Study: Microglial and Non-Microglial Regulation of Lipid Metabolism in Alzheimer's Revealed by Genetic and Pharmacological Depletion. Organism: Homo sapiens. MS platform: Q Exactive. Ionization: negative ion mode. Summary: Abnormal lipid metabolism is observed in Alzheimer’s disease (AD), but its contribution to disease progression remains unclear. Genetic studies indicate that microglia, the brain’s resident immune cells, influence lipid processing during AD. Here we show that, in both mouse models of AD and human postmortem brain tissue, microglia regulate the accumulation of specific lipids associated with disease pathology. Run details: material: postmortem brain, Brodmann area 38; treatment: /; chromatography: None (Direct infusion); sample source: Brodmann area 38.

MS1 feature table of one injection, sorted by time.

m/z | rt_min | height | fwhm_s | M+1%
979.556 | 0.65 | 2.8e4 | 4 | -
852.497 | 0.65 | 2.7e4 | 6 | -
753.487 | 0.65 | 2.7e4 | 5 | -
803.513 | 0.65 | 2.7e4 | 9 | -
792.509 | 0.65 | 2.7e4 | 4 | -
841.529 | 0.65 | 2.5e4 | 8 | -
901.619 | 0.65 | 2.5e4 | 3 | -
726.939 | 0.65 | 2.4e4 | 4 | -
762.515 | 0.66 | 2.9e4 | 5 | -
760.941 | 0.66 | 2.2e4 | 5 | -
780.524 | 0.67 | 4.1e4 | 7 | -
872.530 | 0.67 | 3.5e4 | 20 | -
586.309 | 0.67 | 3.3e4 | 6 | -
818.575 | 0.67 | 3.1e4 | 22 | -
878.490 | 0.67 | 2.9e4 | 21 | -
871.563 | 0.67 | 2.2e4 | 6 | -
799.526 | 0.67 | 1.8e4 | 5 | -
678.398 | 0.68 | 4.8e4 | 6 | -
934.523 | 0.68 | 3.3e4 | 8 | -
783.531 | 0.68 | 3.2e4 | 21 | -
915.581 | 0.68 | 2.8e4 | 6 | -
751.521 | 0.68 | 2.7e4 | 3 | -
585.483 | 0.68 | 2.4e4 | 7 | -
798.558 | 0.68 | 2.1e4 | 6 | -
982.835 | 0.69 | 3.5e4 | 8 | -
932.468 | 0.69 | 3.3e4 | 9 | -
767.558 | 0.69 | 2.7e4 | 15 | -
709.937 | 0.69 | 2.4e4 | 6 | -
565.327 | 0.69 | 1.8e4 | 3 | -
692.937 | 0.70 | 2.8e4 | 6 | -
889.555 | 0.70 | 2.7e4 | 7 | -
717.520 | 0.70 | 2.6e4 | 7 | -
641.533 | 0.70 | 1.5e4 | 3 | -
777.520 | 0.71 | 2.2e4 | 8 | -
792.930 | 0.71 | 2.5e4 | 4 | -
792.547 | 0.74 | 4.4e4 | 3 | -
609.353 | 0.74 | 1.8e4 | 2 | -
848.500 | 0.74 | 1.8e4 | 5 | -
753.487 | 0.74 | 1.7e4 | 3 | -
821.560 | 0.75 | 2.0e4 | 4 | -
912.479 | 0.78 | 1.6e4 | 5 | -
824.570 | 0.78 | 4.0e4 | 10 | -
564.531 | 0.79 | 5.6e4 | 34 | -
915.581 | 0.79 | 3.4e4 | 3 | -
558.278 | 0.79 | 2.6e4 | 13 | -
905.650 | 0.79 | 2.0e4 | 3 | -
751.521 | 0.80 | 2.4e4 | 3 | -
580.860 | 0.80 | 2.1e4 | 6 | -
565.327 | 0.80 | 2.1e4 | 3 | -
871.546 | 0.80 | 2.1e4 | 8 | -
793.592 | 0.80 | 2.0e4 | 8 | -
864.496 | 0.80 | 2.0e4 | 5 | -
770.498 | 0.80 | 1.9e4 | 6 | -
934.655 | 0.81 | 2.7e4 | 12 | -
607.381 | 0.81 | 2.6e4 | 4 | -
780.583 | 0.81 | 2.2e4 | 4 | -
617.366 | 0.82 | 4.1e4 | 18 | -
740.507 | 0.82 | 3.0e4 | 8 | -
581.868 | 0.82 | 3.0e4 | 13 | -
934.522 | 0.82 | 2.8e4 | 16 | -
889.555 | 0.82 | 2.6e4 | 10 | -
856.563 | 0.82 | 2.3e4 | 4 | -
946.484 | 0.82 | 2.2e4 | 4 | -
602.514 | 0.82 | 2.1e4 | 11 | -
845.639 | 0.82 | 2.0e4 | 5 | -
995.551 | 0.83 | 3.0e4 | 4 | -
807.567 | 0.83 | 2.9e4 | 8 | 73
973.830 | 0.83 | 2.8e4 | 5 | -
689.479 | 0.83 | 2.0e4 | 4 | -
734.966 | 0.84 | 4.9e4 | 7 | -
798.528 | 0.84 | 4.5e4 | 15 | -
760.480 | 0.84 | 4.5e4 | 3 | -
720.853 | 0.84 | 3.5e4 | 10 | -
753.557 | 0.84 | 3.2e4 | 27 | -
563.499 | 0.84 | 2.7e4 | 14 | -
854.575 | 0.84 | 2.5e4 | 7 | -
682.440 | 0.84 | 2.1e4 | 5 | -
821.560 | 0.84 | 2.1e4 | 4 | -
892.479 | 0.85 | 3.7e4 | 11 | -
854.491 | 0.85 | 2.6e4 | 9 | -
565.534 | 0.85 | 2.5e4 | 10 | -
559.468 | 0.85 | 3.7e4 | 15 | -
854.547 | 0.85 | 2.7e4 | 4 | -
876.929 | 0.85 | 2.3e4 | 5 | -
724.444 | 0.87 | 3.6e4 | 21 | -
803.513 | 0.87 | 2.5e4 | 17 | -
595.381 | 0.88 | 5.0e4 | 8 | -
606.875 | 0.88 | 4.7e4 | 14 | 69
736.435 | 0.88 | 4.5e4 | 14 | -
810.559 | 0.88 | 4.5e4 | 11 | -
593.868 | 0.88 | 4.1e4 | 23 | -
782.490 | 0.88 | 4.0e4 | 12 | -
698.464 | 0.88 | 3.7e4 | 13 | -
699.974 | 0.88 | 3.5e4 | 13 | 68
760.543 | 0.88 | 3.0e4 | 2 | -
673.548 | 0.88 | 2.8e4 | 4 | -
702.510 | 0.88 | 2.5e4 | 11 | -
903.536 | 0.88 | 2.3e4 | 10 | -
754.492 | 0.88 | 2.1e4 | 4 | -
730.496 | 0.88 | 2.0e4 | 3 | -
762.515 | 0.88 | 1.6e4 | 3 | -
851.520 | 0.89 | 5.8e4 | 10 | -
821.528 | 0.89 | 5.1e4 | 15 | -
772.542 | 0.89 | 4.3e4 | 10 | 67
900.509 | 0.89 | 4.0e4 | 8 | -
726.940 | 0.89 | 3.0e4 | 12 | -
748.494 | 0.89 | 2.9e4 | 11 | -
792.510 | 0.89 | 2.8e4 | 8 | -
740.480 | 0.89 | 2.6e4 | 7 | -
750.476 | 0.89 | 2.6e4 | 12 | -
797.509 | 0.89 | 2.4e4 | 8 | -
717.521 | 0.89 | 2.3e4 | 6 | -
604.860 | 0.89 | 2.1e4 | 11 | -
864.531 | 0.89 | 2.1e4 | 4 | -
912.516 | 0.89 | 1.9e4 | 4 | -
605.868 | 0.90 | 5.3e4 | 4 | -
752.004 | 0.90 | 5.1e4 | 6 | -
834.563 | 0.90 | 4.9e4 | 14 | -
870.542 | 0.90 | 4.9e4 | 12 | -
618.373 | 0.90 | 4.7e4 | 12 | 55
776.517 | 0.90 | 4.4e4 | 9 | -
892.923 | 0.90 | 4.1e4 | 11 | -
629.542 | 0.90 | 4.0e4 | 32 | -
823.561 | 0.90 | 3.8e4 | 6 | -
695.408 | 0.90 | 3.6e4 | 17 | -
596.351 | 0.90 | 3.4e4 | 8 | -
634.367 | 0.90 | 2.5e4 | 9 | -
557.316 | 0.90 | 2.4e4 | 10 | -
594.958 | 0.90 | 2.3e4 | 11 | -
585.483 | 0.90 | 2.3e4 | 13 | -
918.492 | 0.90 | 2.0e4 | 6 | -
732.475 | 0.90 | 1.9e4 | 7 | -
752.843 | 0.90 | 1.9e4 | 9 | -
914.631 | 0.91 | 5.5e4 | 5 | -
932.469 | 0.91 | 2.6e4 | 13 | -
751.521 | 0.91 | 2.6e4 | 4 | -
689.479 | 0.91 | 2.4e4 | 4 | -
912.561 | 0.92 | 5.0e4 | 5 | -
786.559 | 0.92 | 4.6e4 | 3 | -
714.996 | 0.92 | 2.9e4 | 9 | -
856.528 | 0.92 | 2.8e4 | 3 | -
558.309 | 0.92 | 2.5e4 | 7 | -
880.489 | 0.93 | 5.4e4 | 12 | -
921.842 | 0.93 | 5.1e4 | 8 | -
678.460 | 0.93 | 5.1e4 | 14 | -
640.341 | 0.93 | 4.2e4 | 13 | -
684.581 | 0.93 | 3.8e4 | 12 | -
879.599 | 0.93 | 3.7e4 | 10 | -
728.506 | 0.93 | 3.6e4 | 28 | -
878.490 | 0.93 | 3.6e4 | 5 | -
723.490 | 0.93 | 3.5e4 | 8 | -
661.541 | 0.93 | 3.4e4 | 18 | -
768.507 | 0.93 | 3.4e4 | 25 | -
942.919 | 0.93 | 3.3e4 | 30 | -
793.495 | 0.93 | 3.3e4 | 23 | -
944.504 | 0.93 | 2.9e4 | 21 | -
894.617 | 0.93 | 2.4e4 | 4 | -
925.802 | 0.93 | 2.4e4 | 5 | -
976.921 | 0.93 | 2.3e4 | 3 | -
609.353 | 0.93 | 2.0e4 | 5 | -
699.472 | 0.95 | 4.4e4 | 13 | -
753.487 | 0.95 | 3.6e4 | 10 | -
609.944 | 0.95 | 3.5e4 | 14 | -
968.935 | 0.95 | 2.8e4 | 13 | -
683.465 | 0.95 | 2.5e4 | 24 | -
872.834 | 0.95 | 2.1e4 | 4 | -
876.616 | 0.96 | 4.8e4 | 7 | -
604.358 | 0.96 | 4.4e4 | 7 | -
665.434 | 0.96 | 2.8e4 | 29 | -
916.844 | 0.96 | 2.6e4 | 11 | -
580.358 | 0.99 | 3.9e4 | 6 | -
852.497 | 0.99 | 3.0e4 | 25 | -
576.949 | 0.99 | 2.7e4 | 5 | -
777.520 | 0.99 | 1.9e4 | 3 | -
642.940 | 1.01 | 3.4e4 | 10 | -
592.860 | 1.02 | 3.4e4 | 6 | -
762.515 | 1.02 | 3.0e4 | 6 | -
751.521 | 1.02 | 2.8e4 | 8 | -
684.535 | 1.02 | 2.7e4 | 10 | -
880.526 | 1.02 | 2.3e4 | 6 | -
988.836 | 1.02 | 1.9e4 | 9 | -
766.564 | 1.03 | 5.7e4 | 5 | -
834.480 | 1.03 | 5.7e4 | 44 | -
810.555 | 1.03 | 5.7e4 | 23 | -
819.511 | 1.03 | 5.7e4 | 3 | -
795.510 | 1.03 | 5.2e4 | 5 | -
597.424 | 1.03 | 5.0e4 | 5 | -
696.474 | 1.03 | 4.9e4 | 5 | -
765.520 | 1.03 | 4.8e4 | 19 | -
802.510 | 1.03 | 4.8e4 | 20 | -
565.515 | 1.03 | 4.7e4 | 21 | -
970.931 | 1.03 | 4.3e4 | 5 | -
827.513 | 1.03 | 4.1e4 | 5 | -
723.511 | 1.03 | 3.4e4 | 25 | -
872.834 | 1.03 | 3.4e4 | 7 | -
870.615 | 1.03 | 3.1e4 | 6 | -
995.551 | 1.03 | 3.0e4 | 9 | -
617.867 | 1.03 | 2.7e4 | 7 | -
753.989 | 1.03 | 2.6e4 | 12 | -
678.398 | 1.04 | 5.4e4 | 9 | -
620.915 | 1.04 | 5.1e4 | 18 | -
673.475 | 1.04 | 4.6e4 | 9 | -
902.596 | 1.04 | 4.2e4 | 8 | -
686.851 | 1.04 | 3.8e4 | 20 | -
812.573 | 1.04 | 3.8e4 | 13 | -
847.638 | 1.04 | 3.7e4 | 24 | -
698.966 | 1.04 | 3.5e4 | 14 | -
817.496 | 1.04 | 3.5e4 | 6 | -
994.469 | 1.04 | 3.4e4 | 16 | -
756.510 | 1.04 | 3.0e4 | 4 | -
905.650 | 1.04 | 2.9e4 | 10 | -
915.635 | 1.04 | 2.9e4 | 11 | -
776.318 | 1.04 | 2.9e4 | 5 | -
841.495 | 1.04 | 2.8e4 | 35 | -
934.656 | 1.04 | 2.8e4 | 10 | -
915.581 | 1.04 | 2.8e4 | 15 | -
842.540 | 1.04 | 2.8e4 | 14 | -
694.950 | 1.04 | 2.6e4 | 18 | -
943.500 | 1.04 | 1.9e4 | 6 | -
682.440 | 1.04 | 1.9e4 | 6 | -
658.439 | 1.05 | 5.1e4 | 11 | -
762.997 | 1.05 | 4.7e4 | 6 | -
745.496 | 1.05 | 4.4e4 | 16 | -
821.546 | 1.05 | 3.2e4 | 7 | -
718.460 | 1.05 | 3.2e4 | 13 | -
728.554 | 1.05 | 3.2e4 | 21 | -
878.490 | 1.05 | 2.9e4 | 3 | -
889.554 | 1.05 | 2.8e4 | 6 | -
918.493 | 1.05 | 2.5e4 | 10 | -
743.536 | 1.05 | 3.6e4 | 19 | -
736.387 | 1.05 | 3.2e4 | 19 | -
834.488 | 1.05 | 3.0e4 | 3 | -
846.543 | 1.05 | 3.0e4 | 21 | -
863.650 | 1.05 | 2.1e4 | 4 | -
912.516 | 1.05 | 2.1e4 | 6 | -
602.514 | 1.05 | 2.1e4 | 6 | -
854.511 | 1.06 | 3.0e4 | 26 | -
798.528 | 1.08 | 5.5e4 | 20 | -
915.490 | 1.08 | 5.1e4 | 20 | -
921.645 | 1.08 | 5.0e4 | 14 | -
901.537 | 1.08 | 4.8e4 | 15 | -
804.548 | 1.08 | 4.7e4 | 32 | -
907.526 | 1.08 | 4.6e4 | 22 | -
868.519 | 1.08 | 4.6e4 | 19 | -
823.576 | 1.08 | 4.4e4 | 14 | -
609.944 | 1.08 | 4.3e4 | 7 | -
588.488 | 1.08 | 3.9e4 | 7 | -
792.930 | 1.08 | 3.6e4 | 15 | -
604.358 | 1.08 | 3.5e4 | 3 | -
740.507 | 1.08 | 3.4e4 | 7 | -
776.936 | 1.08 | 3.2e4 | 19 | -
821.561 | 1.08 | 3.0e4 | 8 | -
871.563 | 1.08 | 3.0e4 | 6 | -
644.552 | 1.08 | 2.9e4 | 6 | -
894.617 | 1.08 | 2.8e4 | 7 | -
856.527 | 1.08 | 2.7e4 | 6 | -
854.547 | 1.08 | 2.6e4 | 6 | -
976.921 | 1.08 | 2.4e4 | 13 | -
740.494 | 1.08 | 2.3e4 | 7 | -
770.421 | 1.08 | 2.2e4 | 5 | -
808.562 | 1.08 | 2.1e4 | 6 | -
566.518 | 1.08 | 2.0e4 | 7 | -
591.386 | 1.08 | 1.9e4 | 7 | -
745.551 | 1.09 | 3.2e4 | 19 | -
768.540 | 1.09 | 2.6e4 | 16 | -
717.521 | 1.09 | 2.6e4 | 5 | -
794.943 | 1.09 | 2.6e4 | 3 | -
828.505 | 1.09 | 2.4e4 | 5 | -
805.495 | 1.09 | 2.1e4 | 11 | -
752.507 | 1.09 | 2.1e4 | 4 | -
630.535 | 1.11 | 2.7e4 | 10 | -
756.476 | 1.12 | 2.3e4 | 14 | -
753.989 | 1.12 | 2.2e4 | 4 | 100
994.935 | 1.12 | 4.8e4 | 12 | -
904.645 | 1.12 | 4.3e4 | 10 | -
702.510 | 1.12 | 3.2e4 | 15 | -
777.520 | 1.12 | 2.8e4 | 9 | -
908.529 | 1.12 | 2.6e4 | 9 | -
934.522 | 1.12 | 2.6e4 | 6 | -
932.468 | 1.12 | 2.6e4 | 15 | -
557.315 | 1.12 | 2.4e4 | 14 | -
800.517 | 1.12 | 2.0e4 | 8 | -
786.559 | 1.13 | 5.5e4 | 20 | -
752.555 | 1.13 | 4.8e4 | 30 | -
595.883 | 1.13 | 4.2e4 | 4 | -
847.525 | 1.13 | 3.8e4 | 10 | -
893.530 | 1.13 | 3.4e4 | 13 | -
728.554 | 1.13 | 3.4e4 | 14 | -
780.582 | 1.13 | 3.2e4 | 16 | -
744.429 | 1.13 | 3.1e4 | 27 | -
558.278 | 1.13 | 2.2e4 | 5 | -
828.568 | 1.13 | 2.1e4 | 4 | -
678.398 | 1.14 | 4.2e4 | 4 | -
874.601 | 1.14 | 3.4e4 | 31 | -
562.515 | 1.14 | 3.2e4 | 37 | -
592.860 | 1.14 | 2.6e4 | 5 | -
798.557 | 1.14 | 2.5e4 | 3 | -
755.536 | 1.14 | 2.2e4 | 6 | -
903.536 | 1.14 | 2.2e4 | 6 | -
810.938 | 1.14 | 2.1e4 | 3 | -
996.933 | 1.14 | 2.1e4 | 4 | -
806.601 | 1.14 | 1.9e4 | 4 | -
594.957 | 1.14 | 1.9e4 | 7 | -
982.835 | 1.15 | 5.6e4 | 10 | -
876.616 | 1.15 | 4.2e4 | 18 | 75
818.576 | 1.15 | 3.9e4 | 12 | -
869.547 | 1.15 | 3.6e4 | 17 | -
944.798 | 1.15 | 3.6e4 | 27 | -
740.480 | 1.15 | 3.4e4 | 8 | -
842.926 | 1.15 | 3.3e4 | 17 | -
558.328 | 1.15 | 3.2e4 | 4 | -
714.996 | 1.15 | 3.1e4 | 9 | -
724.522 | 1.15 | 3.0e4 | 12 | -
724.426 | 1.15 | 3.0e4 | 15 | -
683.465 | 1.15 | 2.8e4 | 8 | -
842.541 | 1.15 | 2.7e4 | 26 | -
878.490 | 1.15 | 2.6e4 | 9 | -
682.440 | 1.15 | 2.3e4 | 4 | -
793.592 | 1.15 | 2.3e4 | 10 | -
848.500 | 1.15 | 2.3e4 | 3 | -
556.262 | 1.15 | 1.9e4 | 5 | -
908.633 | 1.16 | 5.1e4 | 20 | -
904.645 | 1.16 | 4.4e4 | 9 | 63
678.357 | 1.16 | 3.0e4 | 16 | -
841.529 | 1.16 | 2.8e4 | 19 | -
844.599 | 1.16 | 2.2e4 | 6 | -
692.937 | 1.17 | 3.3e4 | 15 | -
805.551 | 1.17 | 3.0e4 | 14 | -
810.558 | 1.19 | 5.5e4 | 3 | -
826.545 | 1.19 | 5.3e4 | 30 | -
792.510 | 1.19 | 3.0e4 | 15 | -
597.424 | 1.19 | 2.9e4 | 12 | -
803.513 | 1.19 | 2.5e4 | 6 | -
854.490 | 1.19 | 2.3e4 | 13 | -
581.868 | 1.19 | 2.3e4 | 4 | -
767.392 | 1.19 | 2.2e4 | 4 | -
634.367 | 1.19 | 2.2e4 | 7 | -
592.358 | 1.19 | 5.1e4 | 16 | -
678.398 | 1.19 | 4.7e4 | 8 | -
734.465 | 1.19 | 4.6e4 | 5 | -
900.616 | 1.19 | 4.2e4 | 5 | -
699.974 | 1.19 | 3.5e4 | 14 | -
673.548 | 1.19 | 2.4e4 | 10 | -
807.567 | 1.19 | 2.3e4 | 8 | -
642.940 | 1.19 | 2.3e4 | 5 | -
717.465 | 1.19 | 2.2e4 | 6 | -
714.392 | 1.19 | 2.1e4 | 10 | -
855.495 | 1.20 | 4.8e4 | 9 | -
678.459 | 1.20 | 4.8e4 | 2 | -
694.950 | 1.20 | 3.5e4 | 15 | -
868.524 | 1.20 | 3.0e4 | 13 | -
695.408 | 1.20 | 2.8e4 | 6 | -
651.401 | 1.20 | 2.2e4 | 7 | -
762.515 | 1.20 | 2.1e4 | 9 | -
791.550 | 1.21 | 4.7e4 | 11 | -
781.513 | 1.21 | 2.5e4 | 8 | -
724.444 | 1.22 | 4.2e4 | 7 | -
834.563 | 1.23 | 4.2e4 | 5 | -
988.836 | 1.23 | 2.4e4 | 10 | -
558.278 | 1.23 | 2.3e4 | 5 | -
856.527 | 1.24 | 2.1e4 | 4 | -
659.443 | 1.24 | 2.0e4 | 4 | -
682.440 | 1.25 | 2.0e4 | 6 | -
760.981 | 1.26 | 4.3e4 | 8 | -
753.990 | 1.26 | 3.4e4 | 19 | -
889.554 | 1.26 | 3.2e4 | 9 | -
874.502 | 1.26 | 1.7e4 | 6 | -
753.557 | 1.26 | 2.7e4 | 3 | -
821.560 | 1.26 | 2.3e4 | 6 | -
794.527 | 1.27 | 5.1e4 | 5 | -
556.262 | 1.27 | 2.2e4 | 4 | -
720.853 | 1.28 | 4.3e4 | 13 | -
889.571 | 1.28 | 3.2e4 | 47 | -
585.483 | 1.28 | 2.8e4 | 12 | -
767.559 | 1.28 | 2.6e4 | 7 | -
834.488 | 1.28 | 2.5e4 | 5 | -
607.883 | 1.28 | 2.1e4 | 5 | -
675.365 | 1.28 | 1.9e4 | 3 | -
844.599 | 1.28 | 1.9e4 | 8 | -
843.530 | 1.28 | 1.8e4 | 6 | -
790.496 | 1.29 | 4.6e4 | 8 | -
876.929 | 1.29 | 4.4e4 | 20 | -
753.488 | 1.29 | 4.3e4 | 12 | -
690.939 | 1.29 | 2.1e4 | 5 | -
594.957 | 1.29 | 1.8e4 | 5 | -
943.500 | 1.29 | 1.8e4 | 4 | -
788.575 | 1.35 | 2.3e4 | 5 | -
934.523 | 1.35 | 2.2e4 | 8 | -
860.536 | 1.36 | 5.7e4 | 6 | -
801.541 | 1.36 | 5.3e4 | 12 | -
678.458 | 1.36 | 4.5e4 | 8 | -
762.996 | 1.36 | 3.7e4 | 18 | -
838.586 | 1.36 | 3.5e4 | 4 | -
563.499 | 1.36 | 2.4e4 | 18 | -
698.465 | 1.36 | 2.3e4 | 4 | -
768.507 | 1.36 | 2.0e4 | 4 | -
752.555 | 1.37 | 5.7e4 | 12 | -
827.557 | 1.37 | 2.9e4 | 11 | -
630.535 | 1.37 | 2.9e4 | 13 | -
717.521 | 1.37 | 2.6e4 | 15 | -
